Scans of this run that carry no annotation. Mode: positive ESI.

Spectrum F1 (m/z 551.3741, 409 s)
m/z       RA
===================
124.0718  41
131.0801  39
152.0748  41
163.0754  35
165.0945  37
179.1092  42
184.0617  35
191.1412  46
199.0914  43
232.0206  40
239.0945  32
274.9442  39
289.0193  42
293.2128  37
333.1162  34
351.1821  41
353.0905  34
364.0642  38
398.1121  34
401.8654  43
414.2634  42
438.4110  43
444.2516  40
461.2623  100
472.8914  37
513.1753  44
519.2706  35
549.3783  50

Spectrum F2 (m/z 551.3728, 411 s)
m/z       RA
===================
93.0703   41
107.9654  41
122.9681  45
155.1061  55
159.0369  50
184.0732  100
193.0859  41
262.9152  42
263.1992  46
267.1139  39
299.0795  42
311.1346  44
331.9151  52
334.9276  41
341.2913  41
350.2430  47
374.9169  45
388.8784  39
407.3337  52
431.3392  41
433.4746  62
437.2658  40
439.3074  43
493.3048  40
517.3495  49
518.3594  43
531.3718  44
549.3765  43

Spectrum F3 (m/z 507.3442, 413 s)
m/z       RA
===================
104.1023  83
107.9656  62
155.0147  87
159.0322  61
179.0696  61
195.0936  84
258.1967  88
259.2851  83
267.0884  58
283.1293  71
291.2267  100
292.1104  64
303.1378  57
309.1409  76
343.8741  66
371.1584  59
373.2278  71
391.2839  59
404.7895  89
431.3276  82
439.8883  62
445.2473  59
447.1895  83
448.2675  62
451.2684  61
457.9558  66
471.3356  61
487.3434  74

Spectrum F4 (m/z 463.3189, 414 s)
m/z       RA
===================
98.9824   6
124.9981  3
155.0102  8
207.1380  3
250.0969  3
253.2478  3
294.3141  100
295.3259  7
312.3256  34
392.2888  10
393.2948  3
448.3129  8
461.3476  5

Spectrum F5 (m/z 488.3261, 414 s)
m/z       RA
===================
123.1161  10
136.9294  10
143.0608  14
145.9982  28
176.9919  39
177.9952  10
192.9534  10
195.0032  35
286.3194  10
291.2706  13
309.1128  10
312.3297  11
330.1847  14
335.2159  13
347.2961  15
349.0563  11
364.3534  11
365.1478  11
365.3015  10
367.3034  15
370.8707  14
383.1585  11
426.2421  13
427.2589  16
445.2693  100
445.3688  13
446.2710  46
479.2572  11

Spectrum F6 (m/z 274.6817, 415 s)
m/z       RA
===================
98.9750   17
104.1051  53
105.1093  17
112.9874  20
118.9204  44
122.1046  18
125.0010  24
130.0251  29
136.9298  89
141.0308  18
151.0117  15
154.9414  72
162.9463  59
163.9714  14
172.9523  19
175.9500  19
180.9557  24
184.0739  48
185.9982  18
192.9572  100
194.9323  16
194.9776  16
196.9799  15
210.9682  47
211.9737  20
228.9787  15
246.9938  20
265.9933  19

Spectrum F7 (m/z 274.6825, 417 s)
m/z       RA
===================
104.1049  45
112.9909  60
118.9200  39
119.9243  19
122.1048  21
122.8912  22
130.0254  25
134.0271  24
136.1134  20
136.9310  91
138.9454  21
139.0299  24
154.9409  42
162.9384  74
184.0732  100
192.9565  93
202.9577  21
210.9663  53
211.0058  26
236.9809  24
239.0091  21
244.0218  19
253.0297  20
254.9998  26
257.1490  20
259.0098  19
264.1533  22
273.0081  21

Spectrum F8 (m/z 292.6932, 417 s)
m/z       RA
===================
85.0398   15
104.1040  32
112.9967  12
118.9192  20
130.9985  21
136.0089  15
136.9303  39
154.9411  23
162.9493  26
172.0480  16
179.0751  14
180.9533  14
181.9602  14
184.0739  43
185.0660  13
192.9574  100
210.9637  30
212.9704  16
214.9571  14
225.1282  14
228.9758  41
240.0378  13
244.0163  13
246.9880  15
258.0386  22
272.0455  14
275.1724  13
287.3411  16

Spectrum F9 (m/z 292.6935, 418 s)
m/z       RA
===================
104.1056  27
112.9878  33
113.0936  13
128.0088  13
136.9319  40
136.9807  12
138.0215  13
146.0182  13
149.1467  13
151.0314  16
154.9457  19
180.9539  22
185.0766  14
192.9591  100
198.9684  28
210.1478  12
210.9669  48
214.9584  13
228.9789  25
237.9270  13
238.1573  13
245.1427  13
246.7594  13
254.2940  14
254.9950  18
266.1817  14
274.7831  14
284.1819  14

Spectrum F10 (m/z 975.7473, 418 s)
m/z       RA
===================
104.1108  14
294.1786  8
466.3111  10
491.3009  11
503.3236  8
506.4136  9
507.3528  17
508.3702  14
508.4277  12
510.2959  16
510.3339  9
510.3898  100
511.2889  10
511.3941  44
512.3952  15
513.7850  9
518.5325  10
569.3480  10
610.2159  10
625.2676  13
704.8026  11
745.2681  10
757.2688  8
839.1824  8
867.3239  9
897.1392  9
912.3561  12
971.4612  9

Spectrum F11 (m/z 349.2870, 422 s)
m/z       RA
===================
93.0627   11
105.0693  10
109.0593  17
109.0975  10
118.9149  10
123.0795  39
125.1004  9
136.0653  10
137.0924  20
146.1022  10
153.0484  9
159.1149  8
172.8499  9
173.1378  8
174.1423  8
179.1420  100
180.1474  20
190.9460  8
193.1567  11
210.1332  8
234.9279  9
241.0342  8
255.0847  8
265.1499  7
275.2316  9
293.1756  8
301.1760  7
313.2516  9

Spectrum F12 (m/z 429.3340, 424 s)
m/z       RA
===================
123.0413  90
133.0979  97
136.9343  61
143.9958  81
157.0759  69
175.1395  62
176.0784  68
179.1471  86
201.1614  75
209.0475  67
215.1864  87
261.1474  74
272.9194  72
274.8957  51
289.8396  61
296.9847  54
312.8405  100
316.8733  58
319.9130  65
332.2317  69
340.2271  71
347.3191  71
356.1836  58
364.3161  50
371.2547  51
392.3410  65
409.2895  69
411.2284  76

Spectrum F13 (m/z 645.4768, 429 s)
m/z       RA
===================
104.1058  100
107.0452  49
125.0961  52
132.1013  54
133.1023  34
157.0432  32
161.0893  45
195.0936  45
222.9088  46
260.8834  34
263.1190  35
272.2159  43
321.1383  36
331.1656  35
349.0454  34
356.2395  48
356.9122  40
362.8546  42
367.1664  35
409.9656  47
417.8243  32
426.8177  34
477.8345  32
501.3210  35
539.2096  32
540.4997  30
583.3565  34
643.3635  47

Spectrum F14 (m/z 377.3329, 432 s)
m/z       RA
===================
93.0686   10
95.0859   11
97.0984   13
105.0878  10
107.0846  11
113.0957  11
115.0683  10
119.0887  11
121.1005  21
122.1047  10
135.1189  12
137.1368  19
141.0636  12
142.0745  12
155.0859  18
157.1025  100
158.1064  22
159.1129  28
160.1182  10
178.1626  11
179.0296  13
183.9790  10
185.1308  13
239.1872  12
277.1966  10
294.9042  15
315.1625  14
333.1641  13

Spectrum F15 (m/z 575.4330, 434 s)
m/z       RA
===================
127.1075  60
138.1011  76
159.1126  51
220.9344  68
235.1601  75
273.1427  54
288.9185  54
290.2460  61
309.2040  67
310.9141  47
328.0331  71
349.1867  57
370.9629  56
377.2372  100
387.1387  89
389.2954  85
398.1170  57
425.2569  57
431.2079  49
432.8625  49
441.2042  50
462.8796  53
475.3712  68
490.3312  57
499.7761  74
506.2571  46
542.7044  54
573.4157  50

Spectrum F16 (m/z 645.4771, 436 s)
m/z       RA
===================
104.1056  100
105.1072  17
132.1016  63
133.0958  18
135.0106  28
142.0893  21
159.1079  21
226.9477  25
272.2100  21
285.8826  21
304.9083  19
310.2204  26
311.9228  21
326.9066  25
337.1765  19
347.1859  22
359.2140  19
361.2613  24
396.8442  25
399.1669  18
403.8326  19
404.2806  26
507.1542  17
522.9482  23
532.4069  28
563.1694  21
599.1830  18
629.4216  18

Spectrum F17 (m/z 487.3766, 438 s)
m/z       RA
===================
147.1148  26
149.1252  30
151.0807  36
164.9852  38
199.1091  40
203.1054  37
211.1304  35
227.1306  33
263.1357  27
307.2340  29
314.8009  34
345.9225  28
350.8877  40
367.1936  100
368.1902  59
377.2766  33
386.1768  30
396.0516  24
401.2610  29
403.2088  37
427.2464  24
427.2894  38
428.8646  28
445.2632  27
451.2398  30
469.2392  34
481.7065  26
485.2555  35

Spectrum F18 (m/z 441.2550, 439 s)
m/z       RA
===================
107.0843  51
122.0738  100
125.0938  48
135.0079  52
145.1057  62
149.0276  67
151.1537  62
166.0422  65
168.9863  44
186.0118  57
189.0205  41
250.1503  58
251.1193  44
261.9064  39
264.8909  46
305.9090  54
307.1180  50
308.1128  35
317.8582  45
328.0329  65
329.1006  44
329.2307  37
365.2124  41
366.2438  37
367.2004  44
385.2689  44
425.2155  53
439.2245  50

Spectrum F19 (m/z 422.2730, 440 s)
m/z       RA
===================
91.0500   6
131.0003  13
135.0777  8
144.1051  6
158.9691  6
159.1147  6
166.0778  7
175.0861  7
184.1109  8
186.0929  7
194.1076  6
195.0931  6
198.1320  6
202.1016  6
212.1485  7
221.1166  53
222.1252  6
251.1550  8
277.1164  6
287.1343  7
305.1411  7
312.2376  6
367.1989  11
368.1958  9
385.2174  8
385.2697  19
403.2805  100
404.2841  25

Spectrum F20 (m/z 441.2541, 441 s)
m/z       RA
===================
101.0267  100
122.1022  52
131.0846  39
159.0870  43
216.9613  75
222.9085  51
229.0802  54
231.1633  49
236.9053  57
241.0185  66
249.1091  33
285.0708  65
305.2544  35
307.1907  66
309.1577  43
311.1133  63
320.6562  53
329.0856  53
337.1967  56
367.1845  47
367.2226  44
379.2643  52
395.1829  51
396.2438  38
398.8389  54
405.2675  56
435.1001  52
438.3858  48

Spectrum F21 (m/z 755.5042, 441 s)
m/z       RA
===================
242.9223  9
275.1917  11
280.8961  10
330.1334  11
351.1298  13
351.2029  15
351.2131  10
352.2494  12
353.2061  100
354.2103  37
355.2084  11
356.1522  8
356.2085  7
374.8820  7
375.2250  8
376.3283  11
377.2477  12
402.2763  11
425.2614  26
426.2694  9
497.2508  10
524.1660  14
624.1520  11
638.7546  11
649.3457  11
664.0077  7
702.6839  10
736.3181  8

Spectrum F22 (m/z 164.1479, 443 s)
m/z       RA
===================
119.0720  20
120.0809  19
121.0888  20
133.0740  16
134.0957  100
134.9434  24
134.9943  13
135.1045  53
136.1111  13
146.1002  12
148.1109  16
149.1202  23
152.9454  12

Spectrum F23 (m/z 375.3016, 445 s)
m/z       RA
===================
107.0823  17
109.0622  15
117.0678  15
123.0785  34
135.0496  15
135.0782  15
138.1385  18
148.0865  17
149.1322  17
160.0982  20
165.1306  16
169.0977  20
173.0962  16
177.1255  29
179.1403  100
180.1422  21
219.0717  21
237.1879  15
276.9019  21
287.2262  16
293.0534  21
293.8853  21
312.9099  16
317.2876  18
319.2269  16
320.2331  15
330.9123  17
357.2319  20

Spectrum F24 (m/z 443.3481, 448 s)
m/z       RA
===================
97.9936   67
107.0886  67
109.1060  72
123.0766  75
160.9228  66
163.0632  57
164.0788  88
176.9932  66
186.1397  91
188.0807  76
229.0268  64
262.9901  87
263.2096  93
275.1530  78
299.2559  60
331.1188  55
347.2039  67
357.2359  55
359.2549  78
364.1830  60
391.8600  61
399.2259  72
400.1967  72
402.7808  79
404.2399  100
404.8363  67
407.2786  58
425.1997  69

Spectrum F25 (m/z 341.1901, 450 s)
m/z       RA
===================
96.0838   33
104.9990  54
105.0669  100
106.0733  38
107.0822  35
110.9767  38
112.9919  35
119.0820  68
123.1094  35
128.9877  38
134.1028  33
139.0051  36
145.0385  37
158.0747  39
165.0179  36
171.0310  45
184.0400  36
197.0888  38
205.0574  62
205.0920  34
221.0571  36
223.0619  64
236.1312  33
241.0732  46
250.0860  39
251.0982  36
252.1213  35
339.1551  53

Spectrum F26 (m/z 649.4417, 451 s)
m/z       RA
===================
107.9675  6
143.0845  6
175.9565  7
181.0777  7
185.1333  6
267.1271  7
325.2056  8
327.2028  8
331.2195  6
345.1649  7
347.0734  7
347.1941  100
348.1989  11
349.1991  12
349.7108  6
369.1133  6
395.2902  6
407.2255  7
409.2763  6
441.2369  10
561.3127  6
591.4009  7
593.3156  16
611.0464  7
617.3201  7
630.7880  6
635.3356  7
642.9269  9

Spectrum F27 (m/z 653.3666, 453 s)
m/z       RA
===================
135.0471  19
139.1060  15
194.1022  16
234.1263  19
255.0962  15
257.1261  16
274.1859  21
299.1898  16
301.1517  16
390.8080  18
471.2458  23
491.5210  18
501.2487  25
531.3199  20
549.3348  23
557.3093  25
561.2787  42
575.3030  100
576.3057  35
591.3511  28
593.3234  36
594.3281  22
609.3324  21
610.3223  17
633.2345  22
635.3354  71
636.3282  42
637.3333  17

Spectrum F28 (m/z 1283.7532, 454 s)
m/z       RA
===================
104.1431  4
286.9526  5
350.1538  6
413.2719  6
426.1143  5
542.5228  4
620.3995  5
631.3629  5
653.0742  4
653.2064  6
653.3439  100
653.4709  5
654.1853  5
654.2607  9
654.3485  44
655.3445  17
655.3980  5
655.4565  4
656.3434  5
658.0933  5
674.8008  4
738.3563  5
757.6952  5
851.7619  6
902.9716  6
1079.8383 5
1143.4932 6
1215.1584 8

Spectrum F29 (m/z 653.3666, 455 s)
m/z       RA
===================
173.0203  34
177.1228  35
201.1610  36
207.1180  36
305.1508  40
311.2510  33
317.2795  40
319.1975  32
327.2081  34
337.1865  40
342.1565  35
415.2288  32
441.5009  34
471.2383  61
480.1996  34
499.1132  32
531.3865  35
549.3450  34
553.3451  32
557.2986  32
562.3087  36
562.7146  33
575.3106  100
576.3147  48
577.3206  34
594.3182  34
610.3537  33
635.3373  48

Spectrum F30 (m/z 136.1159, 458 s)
m/z       RA
===================
91.0524   13
96.9955   9
106.0666  32
107.0682  16
110.0626  19
118.0726  12
119.0739  13
120.0818  35
120.1098  12
121.0874  100
122.0935  27
123.0879  19
133.9813  17
134.0942  14

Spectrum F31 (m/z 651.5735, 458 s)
m/z       RA
===================
295.1532  7
319.2697  6
323.1575  6
328.0341  6
333.1725  6
333.2722  6
334.3214  6
335.2561  10
335.2937  6
336.2747  9
337.1036  6
337.1830  7
337.2722  100
337.3288  8
338.2740  27
348.1881  9
358.1627  6
365.1720  6
378.9100  7
408.1677  6
433.0833  7
481.2135  6
510.8228  6
532.3199  6
544.2278  6
557.2990  7
575.2858  9
609.3925  6

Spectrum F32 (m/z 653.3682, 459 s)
m/z       RA
===================
100.9989  31
145.1032  26
203.0990  27
210.1071  26
303.2136  25
304.9037  24
337.2007  26
337.2720  100
338.3016  33
339.2797  26
344.2317  29
379.3403  25
392.9117  28
407.2576  32
415.2445  36
434.2583  28
434.3246  26
478.8611  30
482.3165  24
519.8515  30
536.7900  29
542.2771  27
575.3034  39
595.2548  30
603.2200  29
609.3602  40
635.3309  42
637.3307  27

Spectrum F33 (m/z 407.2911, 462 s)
m/z       RA
===================
97.0622   30
107.9618  34
123.0349  29
125.0987  24
137.1326  19
157.1260  23
161.1277  22
169.0542  19
203.0233  22
229.1504  29
248.8969  24
258.8726  27
267.1641  25
281.1712  21
282.8623  33
294.1898  37
295.1529  100
296.1488  21
303.2011  43
305.2605  24
310.9150  23
330.2003  25
331.3079  25
337.2132  37
351.1802  35
373.1790  24
388.2096  24
389.2258  20

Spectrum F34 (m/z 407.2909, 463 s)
m/z       RA
===================
107.0845  15
113.1318  13
116.0483  14
119.0866  11
130.0616  17
133.1369  13
136.0809  15
138.0567  12
158.9621  14
163.1496  21
169.0475  11
176.1153  13
184.9036  11
187.1157  18
194.1526  16
203.0541  15
227.0913  15
237.1507  17
239.0891  15
243.9292  11
255.0788  13
281.1736  33
282.1764  15
284.8836  13
295.1480  100
296.1552  37
297.1595  16
351.1906  15

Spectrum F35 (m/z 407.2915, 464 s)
m/z       RA
===================
121.0621  16
123.0774  24
149.0247  26
155.0665  21
156.9981  19
169.0276  18
210.1418  19
221.0849  18
228.0064  20
233.0404  18
241.1980  26
242.9257  19
261.2207  17
267.2084  13
281.1729  26
282.1729  37
291.1447  17
295.1543  100
296.1567  44
296.2161  24
297.1519  23
305.1504  14
313.2058  15
331.2267  21
365.2996  16
388.2039  17
405.2239  21
405.2560  16

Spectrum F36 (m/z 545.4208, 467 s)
m/z       RA
===================
110.0601  53
162.0151  55
213.0514  35
219.0923  39
228.9031  49
247.1441  100
261.1342  76
275.8860  48
277.1469  45
287.0878  54
293.9022  55
350.2101  37
355.7213  57
363.2414  48
373.2047  37
376.8931  42
377.1443  53
377.8944  46
389.0989  35
427.2372  48
430.7326  42
460.3011  63
482.2909  46
487.3565  34
488.3147  40
488.4731  37
499.4245  43
543.7990  43

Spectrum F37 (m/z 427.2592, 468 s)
m/z       RA
===================
107.0824  14
109.1027  17
117.0690  14
157.0983  13
159.0801  13
162.9108  14
167.0673  16
167.1039  51
167.9895  14
177.9902  17
189.0130  29
190.0263  13
215.0812  13
218.2038  17
220.9257  13
255.1234  13
275.1365  19
278.0923  15
301.1351  24
311.1461  16
311.2848  17
315.1213  61
316.1196  14
349.1759  13
364.2971  14
367.1958  100
368.1971  19
408.2191  13

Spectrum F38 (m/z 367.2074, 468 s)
m/z       RA
===================
104.9993  100
119.0143  37
119.0845  84
133.0316  58
133.1025  33
139.0031  58
149.1275  32
163.0429  30
163.1420  39
171.0392  31
178.0247  49
187.0223  30
192.0568  36
195.0744  36
199.1060  46
210.0540  37
214.0551  33
222.0512  60
231.0734  41
235.0932  32
237.0782  59
240.1149  30
241.0803  38
249.0761  34
259.1604  50
275.0980  32
307.1535  32
329.2482  61

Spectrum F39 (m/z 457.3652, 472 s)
m/z       RA
===================
116.9828  91
153.0807  64
159.1227  47
165.0514  85
249.0973  51
273.1758  66
283.1931  62
343.1926  100
347.8828  30
349.2055  81
369.2478  75
373.2088  79
374.2130  68
380.2312  81
383.2953  83
387.2642  58
418.2966  77
455.2896  98

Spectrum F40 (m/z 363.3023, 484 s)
m/z       RA
===================
95.0867   10
107.0840  12
109.0641  12
109.1008  10
110.1058  8
111.0777  8
121.1006  18
123.0790  100
123.1173  19
124.0825  10
135.0791  14
135.1146  13
137.1294  8
149.1330  11
151.1110  13
157.0877  8
159.1096  8
165.1634  8
179.1422  96
206.1562  8
233.1935  14
247.1960  10
265.2153  8
275.1988  19
289.2346  13
303.2631  10
307.2248  20
308.2260  12

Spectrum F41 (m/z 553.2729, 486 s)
m/z       RA
===================
104.1047  100
109.0644  64
125.0049  53
134.9964  73
152.9920  65
196.2155  67
199.0525  60
225.0623  51
235.1296  49
239.1658  69
262.9189  63
264.9300  49
280.1002  73
283.9537  68
315.0546  72
335.1287  68
337.2268  72
347.1443  63
352.8669  59
355.3423  60
381.1785  64
419.1883  56
423.2769  52
430.1010  73
437.2668  65
439.2249  79
479.2539  48
493.3501  72

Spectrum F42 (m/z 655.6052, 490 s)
m/z       RA
===================
123.0786  10
137.1321  12
243.9413  13
256.8934  13
263.1899  11
277.2131  9
313.2025  10
335.1139  15
337.1024  9
337.2412  13
337.2778  11
339.1737  10
339.2844  100
341.1521  9
341.2900  12
342.2889  11
351.1677  9
353.1957  12
361.2753  9
366.8764  9
369.2397  11
383.2364  9
385.2455  11
391.1979  9
427.2370  10
468.2770  10
585.3912  11
637.3483  12

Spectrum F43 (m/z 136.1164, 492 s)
m/z       RA
===================
106.0675  30
107.0686  12
118.0616  13
119.0580  16
120.0784  39
121.0875  100
122.0902  21
134.0959  37

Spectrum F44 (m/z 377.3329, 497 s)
m/z       RA
===================
107.0865  13
107.9638  13
109.1050  17
110.1021  11
121.1042  15
123.1172  25
133.1079  16
141.0687  12
149.1257  16
155.0894  15
157.1002  100
158.1087  24
159.1179  41
160.1237  15
171.1092  15
173.1280  13
179.1339  12
180.0968  14
186.1400  11
202.9381  17
211.1494  17
212.1495  12
223.1531  13
251.1751  11
252.1855  12
263.2778  12
293.2278  12
349.1689  11

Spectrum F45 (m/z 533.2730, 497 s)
m/z       RA
===================
107.9658  15
128.9498  16
158.9648  15
194.9329  13
224.0965  12
236.9156  15
240.1461  15
288.1551  15
320.1554  15
335.2788  14
361.2839  18
376.8284  12
378.2708  12
383.2336  16
403.8485  13
429.2686  16
432.2674  15
453.4451  15
473.2965  12
473.3720  12
478.2801  15
498.2078  13
505.2592  12
506.2595  12
515.2441  100
515.3755  12
516.2486  43
517.2676  12

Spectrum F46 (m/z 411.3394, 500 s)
m/z       RA
===================
109.0971  25
121.0638  22
121.1010  17
135.0796  54
135.1158  16
145.0671  15
149.0954  28
149.1294  34
150.1268  15
161.0945  29
171.1115  23
173.0934  36
175.1099  22
183.1138  21
187.1072  24
191.1063  30
201.1265  28
215.1372  22
227.1428  35
231.1712  24
237.1689  17
241.2009  22
243.1750  24
245.1827  22
271.2410  16
353.2797  100
354.2928  27
393.3015  20

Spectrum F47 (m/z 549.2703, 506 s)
m/z       RA
===================
107.9676  66
125.0137  53
149.0981  66
177.0274  64
195.0936  54
253.1813  55
270.9270  47
272.1239  51
278.9056  45
298.9149  46
301.1970  59
330.9048  47
372.2211  60
407.2943  51
433.3718  52
463.2434  68
477.2531  94
478.2744  51
493.2279  60
503.2561  100
504.2603  47
505.2511  90
506.2561  77
509.2690  53
521.2492  56
531.2402  98
533.2461  47
547.2200  55

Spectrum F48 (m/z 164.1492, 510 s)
m/z       RA
===================
102.0460  14
118.0704  13
120.0780  13
121.0889  14
122.0962  11
132.0006  12
134.0943  27
135.1028  100
136.1090  24
137.8770  8
138.0944  19
147.0811  11
148.1111  14
148.8896  4
149.1168  40

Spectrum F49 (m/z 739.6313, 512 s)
m/z       RA
===================
133.9813  7
137.0906  12
150.1234  8
166.9133  8
184.0688  10
243.9489  10
267.1153  7
311.9300  8
323.8842  9
325.3040  9
327.1516  7
328.9250  11
345.9006  7
362.9354  7
379.1657  9
379.2859  7
379.8520  9
381.2984  100
382.3022  31
383.3100  10
384.6691  8
385.1823  7
385.2274  7
386.8737  7
422.2593  7
447.8098  8
535.1937  8
641.7444  7

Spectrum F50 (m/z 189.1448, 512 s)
m/z       RA
===================
108.9068  15
118.0662  13
118.9653  15
121.0934  13
128.9640  14
134.0948  100
135.0986  15
147.1077  12
148.1118  17
149.1190  37
150.1210  17
158.0905  16
173.1046  11
174.1194  11
175.1266  12

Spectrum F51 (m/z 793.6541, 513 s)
m/z       RA
===================
184.0740  9
243.9296  9
281.1678  9
307.0807  11
331.2244  10
357.1537  11
381.2996  100
382.2982  24
382.3499  10
383.3068  26
384.3059  8
385.1959  9
385.2267  9
386.2395  11
388.8723  9
399.8989  11
431.2791  10
435.3201  15
450.9102  8
453.3286  20
455.0315  15
456.8206  9
522.8391  10
522.9528  8
552.8224  9
593.3941  10
617.3423  8
661.8077  9

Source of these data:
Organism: Acropora yongei
Mass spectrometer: maXis
Extract: 70% methanol
Method: C18 UPLC, positive ESI, maXis Q-TOF
Material: coral tissue extract
Data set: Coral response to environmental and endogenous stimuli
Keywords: coral, bleaching, growth, ontogeny
